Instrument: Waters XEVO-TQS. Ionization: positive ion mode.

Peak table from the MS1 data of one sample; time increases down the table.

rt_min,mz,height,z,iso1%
6.64,296.531,4.4e7,-,-
6.64,363.572,4.4e7,-,-
6.64,659.816,2.4e7,-,-
6.64,363.764,2.3e7,-,-
6.64,660.009,1.7e7,-,-
6.64,363.828,1.6e7,-,-
6.64,660.393,1.5e7,-,-
6.64,364.276,1.4e7,-,-
6.68,657.768,1.0e8,-,-
6.68,655.975,8.5e7,-,-
6.68,658.600,7.6e7,-,-
6.68,658.664,7.2e7,-,-
6.68,658.856,7.1e7,-,-
6.68,658.536,7.0e7,-,-
6.68,657.960,7.0e7,-,-
6.68,658.024,6.3e7,-,-
6.68,658.920,6.2e7,-,-
6.68,658.984,6.2e7,-,-
6.68,658.408,6.0e7,-,-
6.68,659.176,5.7e7,-,-
6.68,659.048,5.7e7,-,-
6.68,658.088,5.5e7,-,-
6.68,658.344,5.5e7,-,-
6.68,659.368,4.7e7,-,-
6.68,659.304,4.3e7,-,-
6.68,659.432,3.7e7,-,-
6.68,358.257,3.7e7,-,-
6.68,659.689,3.6e7,-,-
6.68,358.193,2.1e7,-,-
6.68,364.084,2.0e7,-,-
6.68,659.881,2.0e7,-,-
6.68,363.956,2.0e7,-,-
6.68,364.020,1.9e7,-,-
6.68,660.585,1.7e7,-,-
6.68,660.073,1.6e7,-,-
6.68,364.148,1.6e7,-,-
6.68,660.649,1.6e7,-,-
6.68,660.201,1.4e7,-,-
6.68,660.457,1.3e7,-,-
6.68,660.265,1.2e7,-,-
6.68,183.188,1.2e7,-,-
6.75,280.331,1.4e7,-,-
6.78,502.063,4.6e7,-,-
6.78,502.319,4.6e7,-,-
6.78,502.127,4.3e7,-,-
6.78,502.255,4.2e7,-,-
6.78,501.871,4.2e7,-,-
6.78,501.935,4.1e7,-,-
6.78,502.191,3.9e7,-,-
6.78,501.807,3.9e7,-,-
6.78,501.999,3.8e7,-,-
6.78,502.383,3.6e7,-,-
6.78,502.447,3.5e7,-,-
6.78,502.511,3.3e7,-,-
6.78,502.575,2.7e7,-,-
6.78,502.703,2.6e7,-,-
6.78,502.767,2.5e7,-,-
6.78,502.639,2.4e7,-,-
6.78,502.831,2.3e7,-,-
6.78,279.690,2.2e7,-,-
6.78,358.129,1.5e7,-,-
6.78,358.065,1.1e7,-,-
6.81,253.885,2.0e7,-,-
6.81,182.868,1.2e7,-,-
6.81,612.376,1.1e7,-,-
6.81,469.410,1.1e7,-,-
6.85,278.602,4.1e7,-,-
6.85,364.724,2.3e7,-,-
6.85,365.236,2.3e7,-,-
6.85,365.108,2.3e7,-,-
6.85,364.916,2.3e7,-,-
6.85,365.044,2.1e7,-,-
6.85,365.172,2.0e7,-,-
6.85,364.660,2.0e7,-,-
6.85,254.141,1.8e7,-,-
6.85,364.596,1.7e7,-,-
6.85,254.205,1.5e7,-,-
6.85,253.757,1.5e7,-,-
6.85,253.692,1.5e7,-,-
6.85,253.564,1.1e7,-,-
6.88,251.707,3.0e7,-,-
6.88,252.092,2.8e7,-,-
6.88,364.980,2.2e7,-,-
6.88,252.412,2.2e7,-,-
6.88,364.852,2.1e7,-,-
6.88,253.949,1.8e7,-,-
6.88,252.476,1.6e7,-,-
6.88,253.821,1.6e7,-,-
6.88,183.124,1.3e7,-,-
6.88,744.709,1.2e7,-,-
6.88,100.320,1.1e7,-,-
6.88,182.804,1.0e7,-,-
6.98,477.285,1.1e8,-,-
6.98,498.990,1.1e8,-,-
6.98,477.605,1.0e8,-,-
6.98,477.733,1.0e8,-,-
6.98,477.797,1.0e8,-,-
6.98,498.862,9.7e7,-,-
6.98,500.078,8.7e7,-,-
7.02,806.232,1.1e8,-,-
7.02,803.800,9.8e7,-,-
7.05,762.250,1.1e8,-,-
7.05,759.754,9.8e7,-,-
7.05,762.314,9.5e7,-,-
7.12,656.295,3.2e7,-,-
7.19,363.572,3.5e7,-,-
7.19,251.964,3.5e7,-,-
7.19,251.771,3.4e7,-,-
7.26,148.031,4.9e7,-,-
7.26,268.100,4.4e7,-,-
7.26,148.223,4.2e7,-,-
7.26,148.351,3.3e7,-,-
7.26,252.284,2.8e7,-,-
7.29,145.789,1.1e8,-,-
7.29,145.597,1.0e8,-,-
7.29,590.736,1.0e8,-,-
7.29,458.333,1.0e8,-,-
7.29,589.904,9.7e7,-,-
7.29,458.397,9.1e7,-,-
7.29,147.711,5.3e7,-,-
7.29,144.188,5.1e7,-,-
7.29,147.839,5.0e7,-,-
7.29,148.095,4.9e7,-,-
7.29,658.664,4.2e7,-,-
7.29,267.524,4.1e7,-,-
7.29,658.088,3.7e7,-,-
7.29,658.024,3.6e7,-,-
7.29,278.602,3.5e7,-,-
7.29,658.344,3.4e7,-,-
7.29,658.920,3.1e7,-,-
7.29,657.896,2.8e7,-,-
7.32,147.903,5.2e7,-,-
7.32,265.731,5.2e7,-,-
7.32,147.583,5.2e7,-,-
7.32,265.795,5.0e7,-,-
7.32,265.667,5.0e7,-,-
7.32,147.775,4.9e7,-,-
7.32,266.051,4.8e7,-,-
7.32,148.159,4.6e7,-,-
7.32,658.472,4.5e7,-,-
7.32,265.603,4.4e7,-,-
7.32,658.536,4.1e7,-,-
7.32,570.185,4.1e7,-,-
7.32,658.280,3.9e7,-,-
7.32,658.152,3.9e7,-,-
7.32,658.728,3.9e7,-,-
7.32,658.600,3.9e7,-,-
7.32,658.408,3.8e7,-,-
7.32,658.216,3.8e7,-,-
7.32,148.287,3.6e7,-,-
7.32,658.792,3.6e7,-,-
7.32,657.960,3.4e7,-,-
7.32,658.856,3.2e7,-,-
7.32,659.048,3.1e7,-,-
7.32,658.984,2.9e7,-,-
7.36,145.918,1.1e8,-,-
7.36,146.110,1.1e8,-,-
7.36,145.853,1.0e8,-,-
7.36,144.252,7.3e7,-,-
7.36,267.716,5.8e7,-,-
7.36,265.923,5.7e7,-,-
7.36,265.987,5.5e7,-,-
7.36,265.859,5.5e7,-,-
7.36,267.780,5.2e7,-,-
7.36,147.967,5.1e7,-,-
7.36,266.115,4.8e7,-,-
7.36,267.972,4.7e7,-,-
7.36,267.844,4.7e7,-,-
7.36,268.036,4.5e7,-,-
7.36,266.179,4.5e7,-,-
7.36,570.121,4.3e7,-,-
7.36,268.164,4.2e7,-,-
7.36,265.475,4.1e7,-,-
7.36,266.243,4.0e7,-,-
7.36,267.460,3.4e7,-,-
7.36,266.307,3.3e7,-,-
7.39,147.519,1.1e8,-,-
7.39,146.046,1.0e8,-,-
7.39,145.725,1.0e8,-,-
7.39,147.647,5.3e7,-,-
7.39,267.908,4.8e7,-,-
7.39,267.652,4.7e7,-,-
7.39,267.588,4.7e7,-,-
7.39,482.151,4.6e7,-,-
7.39,265.539,4.5e7,-,-
7.39,482.343,4.4e7,-,-
7.39,268.228,4.1e7,-,-
7.39,144.124,3.7e7,-,-
7.39,268.292,3.4e7,-,-
7.46,673.069,5.3e7,-,-
7.46,717.372,4.8e7,-,-
7.46,673.261,4.4e7,-,-
7.46,717.436,3.9e7,-,-
7.46,671.853,3.3e7,-,-
7.49,628.382,8.2e7,-,-
7.49,628.574,6.9e7,-,-
7.49,628.638,6.8e7,-,-
7.49,628.126,6.6e7,-,-
7.49,628.830,6.2e7,-,-
7.49,627.997,6.0e7,-,-
7.49,628.702,5.8e7,-,-
7.49,628.766,5.7e7,-,-
7.49,627.933,5.7e7,-,-
7.49,628.958,5.6e7,-,-
7.49,673.133,5.3e7,-,-
7.49,628.894,5.1e7,-,-
7.49,629.022,5.1e7,-,-
7.49,629.150,4.8e7,-,-
7.49,629.086,4.6e7,-,-
7.49,673.325,4.0e7,-,-
7.53,584.462,8.3e7,-,-
7.53,584.334,8.3e7,-,-
7.53,584.206,8.2e7,-,-
7.53,584.270,8.2e7,-,-
7.53,584.590,7.8e7,-,-
7.53,584.654,7.8e7,-,-
7.53,584.398,7.6e7,-,-
7.53,584.526,7.5e7,-,-
7.53,584.078,6.8e7,-,-
7.53,584.718,6.4e7,-,-
7.53,584.014,6.4e7,-,-
7.53,584.974,6.3e7,-,-
7.53,584.782,6.2e7,-,-
7.53,584.846,6.1e7,-,-
7.53,585.038,5.6e7,-,-
7.53,584.910,5.5e7,-,-
7.53,583.950,5.5e7,-,-
7.53,585.166,4.1e7,-,-
7.53,629.214,3.6e7,-,-
7.56,644.323,1.1e8,-,-
7.56,644.259,1.0e8,-,-
7.56,644.003,1.0e8,-,-
7.56,643.939,9.7e7,-,-
7.56,687.794,8.6e7,-,-
7.56,540.286,8.2e7,-,-
7.56,540.350,8.0e7,-,-
7.56,540.093,7.9e7,-,-
7.56,540.222,7.4e7,-,-
7.56,540.478,7.4e7,-,-
7.56,540.158,7.3e7,-,-
7.56,584.142,6.8e7,-,-
7.56,540.606,6.5e7,-,-
7.56,540.030,6.3e7,-,-
7.56,540.670,6.2e7,-,-
7.56,539.966,6.1e7,-,-
7.56,540.798,5.9e7,-,-
7.56,540.862,5.9e7,-,-
7.56,540.990,5.5e7,-,-
7.56,585.102,4.6e7,-,-
7.60,540.414,7.2e7,-,-
7.60,540.542,6.9e7,-,-
7.60,496.236,6.0e7,-,-
7.60,496.173,6.0e7,-,-
7.60,540.734,5.8e7,-,-
7.60,496.429,5.6e7,-,-
7.60,496.493,5.4e7,-,-
7.60,496.301,5.4e7,-,-
7.60,540.926,5.4e7,-,-
7.60,495.980,4.6e7,-,-
7.63,416.523,1.1e8,-,-
7.63,417.356,1.0e8,-,-
7.63,496.365,5.8e7,-,-
7.63,496.108,5.7e7,-,-
7.63,496.557,4.8e7,-,-
7.66,686.193,5.5e7,-,-
7.66,686.450,5.3e7,-,-
7.66,686.578,5.2e7,-,-
7.66,686.385,4.9e7,-,-
7.70,642.467,6.4e7,-,-
7.70,642.338,6.3e7,-,-
7.70,642.531,5.9e7,-,-
7.70,642.211,5.9e7,-,-
7.70,642.403,5.8e7,-,-
7.70,642.146,5.8e7,-,-
7.70,642.274,5.6e7,-,-
7.70,642.659,5.4e7,-,-
7.70,642.082,5.3e7,-,-
7.70,642.018,4.9e7,-,-
7.70,643.043,4.4e7,-,-
7.70,642.979,4.4e7,-,-
7.70,268.164,3.4e7,-,-
7.70,267.524,3.3e7,-,-
7.73,598.419,6.7e7,-,-
7.73,598.483,6.6e7,-,-
7.73,598.291,6.5e7,-,-
7.73,598.227,6.4e7,-,-
7.73,598.099,6.0e7,-,-
7.73,598.611,6.0e7,-,-
7.73,598.547,5.9e7,-,-
7.73,598.675,5.8e7,-,-
7.73,598.355,5.8e7,-,-
7.73,598.163,5.6e7,-,-
7.73,598.035,5.3e7,-,-
7.73,598.739,5.2e7,-,-
7.73,598.931,4.9e7,-,-
7.73,599.059,4.7e7,-,-
7.73,597.971,4.4e7,-,-
7.73,598.867,4.3e7,-,-
7.77,554.243,6.1e7,-,-
7.77,554.307,6.0e7,-,-
7.77,554.563,5.8e7,-,-
7.77,554.179,5.8e7,-,-
7.77,554.627,5.6e7,-,-
7.77,554.499,5.6e7,-,-
7.77,554.115,5.5e7,-,-
7.77,554.691,5.4e7,-,-
7.77,554.371,5.4e7,-,-
7.77,554.755,5.1e7,-,-
7.77,554.435,5.0e7,-,-
7.77,554.051,4.7e7,-,-
7.77,553.987,4.7e7,-,-
7.77,554.819,4.5e7,-,-
7.77,554.883,4.5e7,-,-
7.77,554.947,4.4e7,-,-
7.77,555.011,4.1e7,-,-
7.77,788.563,3.9e7,-,-
7.77,266.243,3.1e7,-,-
7.80,744.581,4.2e7,-,-
7.80,744.709,4.0e7,-,-
7.80,744.837,3.7e7,-,-
7.80,744.773,3.6e7,-,-
7.80,744.069,3.5e7,-,-
7.80,788.691,3.4e7,-,-
7.83,700.214,5.4e7,-,-
7.83,700.406,5.3e7,-,-
7.83,700.342,5.3e7,-,-
7.83,700.278,5.2e7,-,-
7.83,700.086,5.0e7,-,-
7.83,700.598,4.9e7,-,-
7.83,700.150,4.8e7,-,-
7.83,700.662,4.8e7,-,-
7.83,700.726,4.8e7,-,-
7.83,700.022,4.8e7,-,-
7.83,700.982,4.4e7,-,-
7.83,701.046,4.3e7,-,-
7.83,700.790,4.2e7,-,-
7.83,701.110,4.0e7,-,-
7.83,744.517,3.9e7,-,-
7.83,700.918,3.9e7,-,-
7.83,699.958,3.8e7,-,-
7.83,510.450,3.8e7,-,-
7.83,701.302,3.8e7,-,-
7.83,744.645,3.7e7,-,-
7.83,701.174,3.7e7,-,-
7.83,788.179,3.7e7,-,-
7.83,701.238,3.6e7,-,-
7.83,788.307,3.6e7,-,-
7.83,788.115,3.5e7,-,-
7.83,701.366,3.1e7,-,-
7.83,788.755,3.1e7,-,-
7.87,745.157,3.8e7,-,-
7.94,171.918,4.2e7,-,-
7.94,171.854,4.1e7,-,-
7.94,171.725,3.7e7,-,-
7.94,612.760,3.6e7,-,-
7.94,612.952,3.3e7,-,-
7.97,628.830,3.5e7,-,-
8.00,172.174,3.7e7,-,-
8.00,568.392,3.5e7,-,-
8.00,568.136,3.2e7,-,-
8.00,568.456,3.2e7,-,-
8.00,171.533,2.8e7,-,-
8.00,521.526,2.8e7,-,-
8.04,499.246,3.0e7,-,-
8.04,499.758,2.7e7,-,-
8.04,521.590,2.6e7,-,-
8.07,252.028,7.6e7,-,-
8.07,252.220,6.8e7,-,-
8.07,252.284,5.7e7,-,-
8.07,252.348,5.4e7,-,-
8.07,251.515,4.0e7,-,-
8.07,253.757,4.0e7,-,-
8.07,253.692,3.4e7,-,-
8.07,499.438,3.1e7,-,-
8.11,477.029,3.6e7,-,-
8.11,477.477,3.5e7,-,-
8.11,477.093,3.5e7,-,-
8.11,761.482,3.3e7,-,-
8.11,476.965,3.2e7,-,-
8.11,744.069,3.0e7,-,-
8.14,251.900,7.3e7,-,-
8.14,251.835,7.0e7,-,-
8.14,252.156,6.8e7,-,-
8.14,252.092,6.5e7,-,-
8.14,251.707,6.3e7,-,-
8.14,251.579,5.0e7,-,-
8.14,252.412,4.1e7,-,-
8.14,715.899,4.0e7,-,-
8.14,254.077,4.0e7,-,-
8.14,654.375,3.9e7,-,-
8.14,254.013,3.7e7,-,-
8.14,254.205,3.6e7,-,-
8.14,477.413,3.5e7,-,-
8.14,477.349,3.4e7,-,-
8.14,253.821,3.4e7,-,-
8.14,476.901,3.3e7,-,-
8.14,628.894,3.3e7,-,-
8.14,521.398,3.1e7,-,-
8.14,573.578,2.9e7,-,-
8.17,251.964,7.5e7,-,-
